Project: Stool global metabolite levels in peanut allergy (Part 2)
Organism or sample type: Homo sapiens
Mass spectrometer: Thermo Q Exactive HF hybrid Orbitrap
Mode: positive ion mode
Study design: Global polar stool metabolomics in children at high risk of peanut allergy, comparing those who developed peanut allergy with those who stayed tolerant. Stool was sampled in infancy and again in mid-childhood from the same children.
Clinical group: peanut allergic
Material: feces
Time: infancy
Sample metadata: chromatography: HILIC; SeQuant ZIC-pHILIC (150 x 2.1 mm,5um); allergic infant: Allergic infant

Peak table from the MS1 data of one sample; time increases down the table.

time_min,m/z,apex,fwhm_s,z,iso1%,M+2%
7.43,332.2053,6.0e5,14,1,21,-
7.43,332.2083,5.4e5,16,1,23,-
7.43,188.1286,3.6e5,20,-,-,-
7.43,222.0771,3.1e5,25,-,-,-
7.43,151.6077,1.2e5,11,-,-,-
7.43,245.1366,1.2e5,20,-,-,-
7.43,390.1787,1.1e5,13,-,-,-
7.43,103.0953,1.0e5,11,-,-,-
7.46,391.2066,4.7e5,20,2,34,-
7.46,222.0755,2.7e5,22,-,-,-
7.46,90.0557,1.8e5,31,-,-,-
7.46,105.0429,1.2e5,10,-,-,-
7.46,374.1041,1.0e5,24,-,-,-
7.48,352.1222,4.8e5,39,-,-,-
7.48,147.6693,2.6e5,19,-,-,-
7.48,240.1418,2.5e5,16,-,-,-
7.48,148.5266,2.3e5,20,-,-,-
7.48,148.1621,2.0e5,17,-,-,-
7.48,245.1338,1.9e5,19,2,40,-
7.48,390.1827,1.2e5,15,-,-,-
7.48,156.0662,1.1e5,17,-,-,-
7.51,132.1289,8.0e5,10,-,-,-
7.51,391.2097,7.1e5,13,2,30,-
7.51,149.0945,5.9e5,17,-,-,-
7.51,174.0767,4.9e5,50,-,-,-
7.51,302.2061,4.2e5,22,-,-,-
7.51,239.0509,3.7e5,20,-,-,-
7.51,803.3916,3.2e5,19,-,-,-
7.51,218.1034,2.4e5,59,-,-,-
7.51,170.0795,1.8e5,10,-,-,-
7.51,203.1028,1.7e5,42,-,-,-
7.51,209.0892,1.5e5,19,-,-,-
7.51,258.0937,1.3e5,14,-,-,-
7.51,402.1969,1.2e5,12,-,-,-
7.51,337.1590,1.0e5,9,-,-,-
7.54,240.1441,2.4e5,16,-,-,-
7.54,334.8375,1.9e5,11,-,-,-
7.54,148.0780,1.7e5,17,-,-,-
7.54,209.0910,1.7e5,41,-,-,-
7.54,123.0408,1.6e5,20,-,-,-
